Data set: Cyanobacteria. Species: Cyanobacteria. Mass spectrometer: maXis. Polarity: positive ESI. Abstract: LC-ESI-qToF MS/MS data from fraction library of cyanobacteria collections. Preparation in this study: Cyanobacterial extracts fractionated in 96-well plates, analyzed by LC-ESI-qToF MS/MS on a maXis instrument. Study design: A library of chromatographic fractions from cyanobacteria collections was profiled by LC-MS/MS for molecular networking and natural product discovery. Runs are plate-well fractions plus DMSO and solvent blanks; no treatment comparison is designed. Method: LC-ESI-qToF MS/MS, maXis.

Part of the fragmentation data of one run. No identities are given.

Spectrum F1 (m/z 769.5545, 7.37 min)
293.2075, 100
294.2079, 19
499.3340, 11
228.9527, 9
158.9628, 8
226.9485, 8
681.3941, 8
265.0046, 8
358.9582, 8
439.2741, 8

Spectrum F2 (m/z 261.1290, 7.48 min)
261.1310, 100
259.2820, 35
259.0763, 11
132.1627, 8
227.1319, 8
135.1145, 8
156.0781, 7
258.2747, 6
167.9960, 6
236.9638, 6

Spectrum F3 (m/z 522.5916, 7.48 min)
522.5961, 100
520.2518, 22
417.2688, 14
166.0977, 11
262.2390, 10
494.2613, 10
331.2062, 9
398.2630, 9
453.1765, 9
486.8965, 9

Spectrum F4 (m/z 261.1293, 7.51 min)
261.1318, 100
259.2822, 12
259.0740, 9
241.1173, 8
157.0243, 6
171.9712, 6
165.0808, 6
259.1163, 6
130.0887, 6
187.0581, 6

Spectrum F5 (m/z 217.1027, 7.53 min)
217.1050, 100
156.1003, 11
110.1033, 8
135.1190, 7
173.1005, 7
215.0923, 6
215.1199, 6
179.0849, 6
97.0080, 6
155.0948, 6

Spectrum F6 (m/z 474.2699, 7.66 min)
474.2755, 100
266.7866, 2
349.2141, 2
432.3111, 2
197.9731, 2
441.2525, 2
360.8805, 1
348.2961, 1
325.0160, 1
327.2372, 1

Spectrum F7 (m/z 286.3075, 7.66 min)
286.3101, 100
284.2903, 10
187.1751, 6
284.3294, 6
153.1257, 6
212.2107, 5
232.8847, 5
247.2407, 5
259.0609, 5
220.9286, 4

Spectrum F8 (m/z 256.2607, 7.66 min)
256.2630, 100
208.1740, 5
134.9572, 5
147.1199, 5
191.1414, 5
239.1526, 5
181.1228, 4
189.1657, 4
138.0544, 4

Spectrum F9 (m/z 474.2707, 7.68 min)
474.2759, 100
188.1076, 2
200.9488, 2
420.1967, 1
210.1169, 1
214.0937, 1
409.4308, 1
472.2067, 1
356.9254, 1
133.0840, 1

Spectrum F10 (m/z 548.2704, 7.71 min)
548.2754, 100
545.3651, 2
538.0765, 1
273.0645, 1
460.2535, 1
546.3698, 1
192.9451, 1
446.2415, 1
419.1445, 1
488.2574, 1

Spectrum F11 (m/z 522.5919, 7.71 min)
522.5956, 100
494.2655, 20
260.0599, 9
270.3089, 9
520.2501, 9
242.0653, 7
308.8777, 7
201.0371, 7
147.0399, 7
495.2801, 7

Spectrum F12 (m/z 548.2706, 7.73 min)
548.2742, 100
546.3702, 1
165.9987, 1
418.4106, 1
506.8129, 1
503.1500, 1
403.2154, 1
517.9720, 1
349.1985, 1
440.2487, 1

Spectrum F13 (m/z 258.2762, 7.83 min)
256.2661, 100
256.2983, 48
237.9362, 38
240.1389, 32
235.0438, 30
121.0974, 29
175.0600, 27
214.9164, 27
142.1278, 26
113.1336, 26

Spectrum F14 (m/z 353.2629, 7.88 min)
353.2654, 100
351.2502, 15
349.1863, 13
249.1468, 12
288.9161, 7
338.3427, 7
350.1856, 6
311.1286, 5
279.9244, 5
313.2933, 4

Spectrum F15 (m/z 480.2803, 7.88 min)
480.2845, 100
448.2609, 20
450.2592, 15
478.2505, 14
420.2289, 10
411.2523, 7
203.0653, 6
421.2300, 6
274.9915, 6
478.2242, 6

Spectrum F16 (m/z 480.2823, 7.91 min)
480.2833, 100
448.2583, 14
403.7998, 12
450.2444, 12
296.1671, 12
158.0183, 11
290.9465, 11
438.2182, 11
233.1398, 11
462.0697, 11

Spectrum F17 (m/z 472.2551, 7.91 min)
472.2569, 100
140.0704, 11
438.2640, 10
143.9577, 9
297.0755, 7
152.0341, 7
216.0637, 7
360.8992, 7
369.1429, 7
296.2083, 7

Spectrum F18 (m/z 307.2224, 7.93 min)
307.2244, 100
305.1598, 19
137.1392, 3
227.8820, 2
202.9039, 2
287.1725, 2
265.1473, 2
111.1142, 2
184.1648, 2
265.2089, 2

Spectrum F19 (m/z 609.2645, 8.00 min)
609.2705, 100
559.2369, 8
486.2053, 7
591.2564, 7
550.2529, 6
503.2469, 6
531.2426, 6
560.2450, 5
577.2404, 4
504.2434, 4

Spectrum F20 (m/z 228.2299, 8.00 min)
228.2322, 100
210.2177, 13
44.9750, 9
92.0088, 8
159.0282, 8
145.9258, 8
95.0828, 7
158.9629, 7
162.0542, 7
177.1140, 6

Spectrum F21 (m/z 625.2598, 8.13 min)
625.2653, 100
623.2510, 30
623.3777, 16
226.9539, 15
539.2642, 13
467.3700, 12
565.2458, 12
493.2632, 10
492.2062, 10
479.2366, 10

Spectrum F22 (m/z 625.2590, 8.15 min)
625.2646, 100
565.2493, 12
451.2065, 12
623.3783, 12
623.2360, 9
521.2507, 8
548.2490, 7
305.9222, 7
504.2459, 6
538.2449, 6

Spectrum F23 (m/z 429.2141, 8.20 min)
429.2183, 100
226.9467, 15
258.8559, 10
158.9593, 10
159.1186, 10
291.1571, 10
427.2079, 9
301.1476, 9
386.1911, 9
166.0641, 8

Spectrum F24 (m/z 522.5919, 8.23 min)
522.5968, 100
520.2399, 7
270.3227, 5
520.2829, 4
365.8888, 4
195.0029, 3
462.2373, 3
519.6510, 3
396.9905, 3
435.0955, 3

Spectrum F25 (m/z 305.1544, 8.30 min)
305.1574, 100
303.1149, 12
297.9091, 7
236.7819, 7
246.1211, 6
229.2899, 6
298.1977, 6
225.0991, 6
282.0327, 6
263.9085, 6

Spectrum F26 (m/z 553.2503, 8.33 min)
553.2551, 100
551.3626, 29
443.2609, 6
82.9971, 6
261.1566, 6
387.8468, 6
529.6606, 6
132.0800, 6
301.1403, 6
534.4396, 5

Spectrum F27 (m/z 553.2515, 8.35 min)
553.2572, 100
551.3529, 14
265.9653, 5
551.2910, 3
119.0841, 3
375.8042, 3
527.9919, 3
309.2003, 3
416.8912, 3
420.1933, 3

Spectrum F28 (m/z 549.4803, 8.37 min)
119.0857, 100
531.2618, 98
307.1190, 69
301.7979, 43
241.0806, 42
481.2421, 40
201.1223, 39
519.3113, 39
95.0830, 38
157.0569, 37

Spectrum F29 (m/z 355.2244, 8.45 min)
355.2290, 100
226.9499, 11
353.1889, 10
253.0860, 9
311.1905, 9
306.9323, 8
331.3117, 8
187.0586, 7
257.0656, 7
157.0540, 7

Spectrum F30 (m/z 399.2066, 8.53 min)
399.2117, 100
397.2389, 28
266.9197, 10
285.2409, 9
362.6974, 9
396.7410, 9
282.8794, 8
156.1400, 8
335.0271, 8
158.9615, 8

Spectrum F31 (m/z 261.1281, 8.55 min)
261.1312, 100
259.2788, 10
259.0819, 7
122.0824, 5
146.0597, 4
199.1454, 4
216.8868, 4
220.9341, 4
186.0849, 4
221.1251, 4

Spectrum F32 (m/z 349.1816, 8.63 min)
349.1832, 100
284.0225, 8
307.1667, 7
160.1447, 7
220.9329, 7
333.2755, 7
313.1885, 6
145.1016, 6
288.9210, 6
333.3061, 6

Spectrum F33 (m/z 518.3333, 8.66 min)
485.2856, 100
287.0859, 98
507.3516, 94
443.7265, 92
270.3219, 88
345.2531, 87
477.2256, 85
516.3118, 83
111.0408, 81
224.1092, 79

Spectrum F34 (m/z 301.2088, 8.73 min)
301.2111, 100
258.2510, 48
276.2604, 12
259.2528, 10
257.2473, 9
240.2393, 9
101.0620, 6
170.2059, 6
137.1321, 6
221.2431, 6

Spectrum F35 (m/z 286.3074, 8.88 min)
284.2951, 100
286.3097, 60
268.3035, 3
284.1124, 3
147.9948, 3
102.0972, 3
225.0366, 3
243.2385, 3
284.1996, 3
245.1387, 2

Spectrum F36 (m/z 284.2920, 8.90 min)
284.2951, 100
268.2991, 2
243.8990, 1
265.2515, 1
233.0885, 1
163.1458, 1
180.1681, 1
103.0931, 1
165.1270, 1
172.1730, 1

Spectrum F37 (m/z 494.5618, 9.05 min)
494.5661, 100
226.9500, 8
288.9183, 8
491.2825, 7
423.3447, 6
438.2307, 5
270.3088, 5
289.9120, 5
472.2777, 4
356.9214, 4

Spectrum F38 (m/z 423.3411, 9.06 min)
423.3445, 100
288.9219, 16
226.9469, 11
294.0815, 9
363.3345, 8
420.3841, 8
282.3174, 8
337.1214, 7
400.7780, 7
91.0529, 7

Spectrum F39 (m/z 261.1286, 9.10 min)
261.1302, 100
259.0778, 10
259.1219, 3
205.2577, 3
231.1712, 3
199.1336, 3
238.1651, 3
209.1424, 3
211.1504, 3
221.1274, 3

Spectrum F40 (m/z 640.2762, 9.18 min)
508.2753, 100
537.2523, 87
552.2665, 80
422.2450, 79
579.2575, 69
465.2272, 67
621.2661, 61
503.2440, 58
535.2703, 53
561.2645, 51

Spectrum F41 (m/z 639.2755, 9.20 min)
639.2834, 100
503.2486, 11
535.2709, 11
552.2705, 8
508.2758, 8
553.2755, 7
579.2601, 6
621.2725, 5
551.2664, 5
226.9525, 5

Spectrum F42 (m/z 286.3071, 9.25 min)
286.3102, 100
284.2941, 22
220.9350, 12
239.1982, 6
231.9647, 6
147.0784, 5
100.9618, 4
219.0900, 4
207.1467, 4
219.9067, 4

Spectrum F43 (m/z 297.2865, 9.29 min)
256.2627, 100
226.9546, 11
256.3132, 11
158.9650, 10
141.0662, 9
257.2581, 8
227.9541, 8
184.8893, 7
177.1087, 6
257.3051, 6

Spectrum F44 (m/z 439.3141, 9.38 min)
439.3157, 100
437.2341, 45
315.0991, 10
306.8864, 9
400.0659, 9
371.1533, 9
133.1019, 7
245.0791, 7
341.2037, 7
393.0728, 7

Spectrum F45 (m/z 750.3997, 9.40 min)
709.3781, 100
711.3782, 73
710.3807, 55
712.3791, 22
750.4023, 7
713.3817, 7
695.3420, 4
693.3362, 4
694.3486, 3
747.8464, 3

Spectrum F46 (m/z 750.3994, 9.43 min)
709.3782, 100
711.3812, 56
710.3800, 49
712.3790, 17
653.3208, 5
750.4037, 5
713.3814, 3
226.9518, 3
696.3519, 3
385.2346, 3

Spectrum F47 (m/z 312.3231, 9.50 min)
312.3249, 100
158.9654, 6
309.1322, 5
262.8965, 5
191.0972, 4
271.2798, 4
243.9438, 4
310.2293, 4
234.8720, 4
306.1588, 4

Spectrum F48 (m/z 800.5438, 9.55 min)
800.5468, 100
624.5131, 22
625.5150, 13
226.9494, 7
430.9130, 6
592.8074, 6
574.3149, 5
763.2855, 3
741.0919, 3
262.9117, 3

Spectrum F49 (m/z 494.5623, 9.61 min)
494.5668, 100
492.5494, 11
364.9379, 7
242.2875, 6
270.3212, 6
330.8805, 6
471.8004, 6
186.0878, 6
116.1057, 6
452.2366, 6

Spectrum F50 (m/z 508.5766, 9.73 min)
508.5811, 100
306.8906, 7
254.1347, 6
396.4182, 5
482.9241, 5
506.2618, 5
438.2505, 5
471.2465, 5
497.2742, 5
122.0952, 5

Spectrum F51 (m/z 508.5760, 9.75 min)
508.5789, 100
117.1369, 10
284.3218, 6
172.0750, 5
506.5931, 4
468.8443, 4
239.9682, 4
506.5573, 4
107.0874, 4
249.1275, 4

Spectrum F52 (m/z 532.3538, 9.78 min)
532.3589, 100
529.8217, 19
530.3401, 16
529.8922, 11
529.5513, 11
530.2156, 10
521.8712, 10
465.2265, 9
158.9629, 8
392.2180, 8

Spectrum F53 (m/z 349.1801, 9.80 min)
349.1818, 100
347.1275, 14
236.9084, 9
250.8341, 8
265.9619, 7
127.1479, 7
347.1721, 6

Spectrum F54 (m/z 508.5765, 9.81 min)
508.5836, 100
226.9503, 13
505.3016, 11
256.2713, 11
253.1785, 10
210.1172, 10
439.1487, 9
459.2258, 9
499.3422, 9
499.3733, 9

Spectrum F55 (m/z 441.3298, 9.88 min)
441.3337, 100
439.3235, 6
438.2425, 5
268.1438, 5
438.5002, 5
308.8882, 5
399.2535, 5
439.2429, 5
298.3495, 4
372.1661, 4

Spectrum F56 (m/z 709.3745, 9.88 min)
454.2584, 100
455.2589, 40
226.9526, 36
158.9654, 27
279.1993, 26
357.2411, 25
278.1528, 23
504.8444, 22
504.9651, 22
262.8998, 22

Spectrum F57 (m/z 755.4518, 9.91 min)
711.3802, 100
712.3807, 60
710.3834, 42
713.3856, 13
753.3857, 6
149.1110, 5
696.3358, 5
694.3542, 5
683.4180, 5
710.5909, 5

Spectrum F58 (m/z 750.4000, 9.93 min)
709.3834, 100
711.3829, 53
710.3863, 46
712.3850, 18
713.3835, 5
693.3520, 4
750.4075, 3
158.9652, 3
572.5273, 2
746.8469, 2

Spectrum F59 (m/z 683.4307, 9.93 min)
683.4350, 100
226.9587, 9
362.9343, 9
548.9305, 9
613.3502, 9
521.5907, 8
597.3144, 8
493.2239, 7
548.9911, 7
651.4394, 7

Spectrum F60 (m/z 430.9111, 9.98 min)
226.9527, 100
429.3150, 35
429.1740, 22
158.9639, 19
227.9597, 17
429.2409, 14
362.9264, 12
371.2301, 10
133.0873, 10
147.0716, 10

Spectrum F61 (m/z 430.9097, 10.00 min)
226.9519, 100
428.2328, 12
429.3159, 8
362.9290, 6
158.9636, 6
311.2921, 6
397.2235, 6
428.7453, 5
227.9509, 5
322.7947, 5

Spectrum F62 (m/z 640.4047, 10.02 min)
640.4034, 100
471.0799, 34
370.2216, 31
159.9681, 30
594.9117, 30
226.9604, 29
230.9778, 27
351.1428, 27
446.4259, 27
271.1698, 27

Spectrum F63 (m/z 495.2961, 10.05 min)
495.3011, 100
226.9535, 12
158.9666, 3
492.5418, 3
242.2808, 2
276.7754, 2
362.9281, 2
492.8026, 1
493.6609, 1
325.0701, 1

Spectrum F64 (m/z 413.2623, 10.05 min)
413.2671, 100
410.4685, 32
411.4775, 20
129.9924, 10
210.9805, 9
411.0635, 8
409.9989, 8
228.9501, 8
349.1958, 7
152.1226, 7

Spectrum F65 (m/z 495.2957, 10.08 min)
495.3009, 100
226.9522, 6
362.9248, 1
493.3197, 1
492.5480, 1
430.9146, 1
471.7808, 1
188.1021, 1
228.9591, 1
327.9434, 1

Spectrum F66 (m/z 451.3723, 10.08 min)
451.3766, 100
413.2660, 23
414.2696, 11
419.2527, 9
378.3892, 8
216.9278, 7
448.2158, 7
414.2249, 7
448.2568, 7
238.9065, 6

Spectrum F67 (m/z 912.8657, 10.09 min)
522.5988, 100
523.6020, 42
226.9548, 20
158.9641, 14
909.6089, 12
498.9255, 9
133.0863, 9
431.2140, 8
69.0660, 8
214.1403, 8

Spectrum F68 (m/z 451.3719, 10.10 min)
451.3754, 100
226.9545, 5
413.2607, 5
449.1950, 5
449.2758, 4
133.0930, 3
239.1400, 3
177.1562, 3
171.0690, 3
338.2439, 3

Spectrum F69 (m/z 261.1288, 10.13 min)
261.1308, 100
259.0814, 13
259.1630, 6
187.0523, 6
193.1108, 6
259.1201, 5
210.7719, 5
259.2751, 4

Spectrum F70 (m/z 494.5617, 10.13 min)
494.5633, 100
318.7987, 14
226.9469, 12
270.3151, 10
242.2988, 10
276.9322, 10
454.9947, 9
307.8114, 9
288.9230, 8
121.1033, 8

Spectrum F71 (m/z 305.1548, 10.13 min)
305.1575, 100
227.1973, 6
303.1044, 6
225.9899, 6
302.1365, 6
165.0140, 5
158.1633, 5
202.0455, 5
238.9012, 4

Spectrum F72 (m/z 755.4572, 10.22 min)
711.3818, 100
712.3832, 70
710.3823, 37
713.3807, 27
753.6526, 10
755.4536, 10
696.3568, 10
709.3889, 9
694.3528, 8
752.4069, 7

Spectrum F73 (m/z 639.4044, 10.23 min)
639.4065, 100
226.9513, 19
498.9093, 18
569.3204, 13
570.3184, 12
430.9170, 10
602.3813, 10
271.1501, 8
383.2625, 8
215.0913, 8

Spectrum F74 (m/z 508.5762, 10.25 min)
508.5784, 100
441.7824, 7
445.8242, 6
142.0604, 6
177.1083, 6
256.2935, 6
438.2505, 5
158.9600, 5
226.9541, 5
437.2451, 5

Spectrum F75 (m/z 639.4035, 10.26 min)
639.4091, 100
569.3142, 20
226.9476, 14
232.9812, 12
283.2594, 10
459.8808, 10
213.1099, 10
635.7289, 10
431.9155, 9
568.8295, 9

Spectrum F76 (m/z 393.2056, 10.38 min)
393.2097, 100
279.1530, 8
390.2304, 8
227.1978, 8
226.9453, 7
283.1711, 7
391.1992, 7
254.9007, 6
390.0889, 6
320.3970, 6

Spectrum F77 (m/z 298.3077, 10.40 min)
298.3107, 100
184.8882, 16
97.1079, 4
129.0895, 4
131.0666, 4
253.8791, 4
158.9639, 4
296.1980, 4
106.9559, 4
125.0312, 4

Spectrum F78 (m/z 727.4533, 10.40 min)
727.4578, 100
724.6026, 16
320.8614, 14
202.0854, 14
592.8032, 13
507.8001, 13
725.6208, 13
725.5245, 12
184.8980, 11
322.8595, 11

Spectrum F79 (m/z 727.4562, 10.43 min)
727.4628, 100
685.4403, 12
186.0903, 8
110.1075, 8
686.4353, 8
725.4727, 8
362.9366, 7
467.8766, 7
184.8868, 7
400.2486, 7

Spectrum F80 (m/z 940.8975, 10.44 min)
522.5963, 100
523.5986, 46
226.9502, 45
158.9681, 14
557.8861, 13
592.8030, 12
634.8781, 12
203.1054, 11
430.9152, 11
523.4915, 11

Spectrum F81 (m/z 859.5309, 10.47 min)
522.5976, 100
523.5990, 63
859.5399, 61
441.2993, 41
158.9680, 19
430.9173, 19
442.2961, 18
457.3034, 11
443.3022, 10
522.1168, 10

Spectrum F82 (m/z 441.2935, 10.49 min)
441.2950, 100
362.3319, 8
206.0763, 8
258.1123, 7
158.9747, 7
406.2011, 6
197.9693, 6
439.2252, 6
262.9018, 6
315.1515, 6

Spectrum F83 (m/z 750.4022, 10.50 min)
709.3777, 100
710.3794, 92
711.3769, 75
712.3783, 20
693.3456, 13
226.9491, 13
747.8530, 12
746.8441, 11
750.4091, 10
713.3795, 8

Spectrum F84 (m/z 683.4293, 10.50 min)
683.4269, 100
226.9512, 19
266.9771, 8
183.9993, 8
320.8655, 8
650.9166, 7
343.2206, 7
184.8831, 7
282.2826, 7
216.9149, 7

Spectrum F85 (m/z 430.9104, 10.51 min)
226.9510, 100
429.3155, 14
158.9630, 13
415.2523, 8
362.9265, 6
294.9368, 5
428.2849, 5
429.2452, 5
175.1035, 5
320.8625, 5

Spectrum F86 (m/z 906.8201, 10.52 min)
226.9505, 100
903.5634, 20
702.8627, 19
770.8461, 17
265.9588, 16
566.8948, 13
362.9270, 13
634.8716, 13
494.5692, 12
268.9322, 11

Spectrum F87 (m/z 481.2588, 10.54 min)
481.2604, 100
441.2974, 94
442.3015, 37
463.8211, 6
479.2716, 6
443.3001, 6
422.7787, 4
226.9444, 4
287.1533, 4
478.2739, 4

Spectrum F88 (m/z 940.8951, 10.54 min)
522.5965, 100
523.6003, 48
524.6025, 11
226.9538, 7
362.9231, 3
737.3876, 3
298.9789, 3
770.8507, 3
122.0999, 3
403.3040, 3

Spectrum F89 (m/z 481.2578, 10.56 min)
481.2610, 100
441.2982, 79
442.3027, 19
226.9461, 10
243.9505, 8
249.1003, 7
443.3066, 7
478.2718, 7
474.2964, 6
139.1489, 6

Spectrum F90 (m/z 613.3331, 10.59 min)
226.9507, 100
158.9695, 90
442.3018, 90
610.3793, 90
611.3721, 87
610.4536, 83
611.4276, 78
264.2767, 74
559.8816, 74
265.9677, 73

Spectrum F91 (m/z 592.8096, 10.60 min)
173.0818, 100
320.8615, 40
590.5833, 39
458.8547, 38
308.8867, 33
252.8787, 32
590.4206, 31
590.4586, 31
456.8391, 29
184.8924, 29

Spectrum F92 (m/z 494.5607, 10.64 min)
494.5635, 100
226.9490, 39
492.2939, 16
362.9237, 13
455.3047, 11
492.3364, 8
288.9195, 8
427.3270, 7
444.3198, 6
463.8188, 6

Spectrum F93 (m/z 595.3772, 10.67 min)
595.3791, 100
593.4375, 31
306.8936, 12
525.2883, 10
482.7668, 10
529.4724, 10
142.9562, 9
126.0680, 8
294.9330, 8
346.7852, 8

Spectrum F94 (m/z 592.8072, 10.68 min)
173.0757, 100
525.2819, 66
589.3957, 62
524.8218, 59
164.9216, 54
403.2554, 52
229.1965, 48
184.8898, 47
430.9131, 47
171.1001, 46

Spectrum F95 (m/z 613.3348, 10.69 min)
613.3421, 100
611.4117, 24
158.9686, 12
333.1142, 12
180.9677, 10
270.9784, 10
492.5693, 10
569.4868, 10
576.3944, 10
611.3605, 10

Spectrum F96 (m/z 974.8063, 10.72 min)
226.9510, 100
522.5963, 29
838.8472, 24
430.9122, 23
441.2909, 23
702.8586, 20
158.9625, 16
265.9645, 14
297.0033, 13
904.5765, 13

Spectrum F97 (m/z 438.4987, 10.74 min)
438.5017, 100
347.8341, 4
106.9493, 4
319.2528, 4
402.2600, 4
369.1851, 4
315.1552, 3
149.0292, 3
185.8940, 3
179.1028, 3

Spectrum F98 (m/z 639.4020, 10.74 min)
639.4053, 100
265.9666, 15
158.9621, 8
569.3062, 8
226.9541, 7
469.9335, 6
184.8887, 6
336.9301, 5
441.2983, 5
486.3188, 5

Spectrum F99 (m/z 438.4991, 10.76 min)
438.5016, 100
322.8667, 3
315.1545, 3
434.7402, 3
186.8911, 2
406.2160, 2
324.0894, 2
416.9981, 2
392.8235, 2
419.1834, 2

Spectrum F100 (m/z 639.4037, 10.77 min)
639.4028, 100
569.3098, 19
199.0938, 11
243.1694, 10
362.9309, 9
267.1007, 9
581.1121, 9
552.8318, 9
608.5698, 9
197.9749, 8
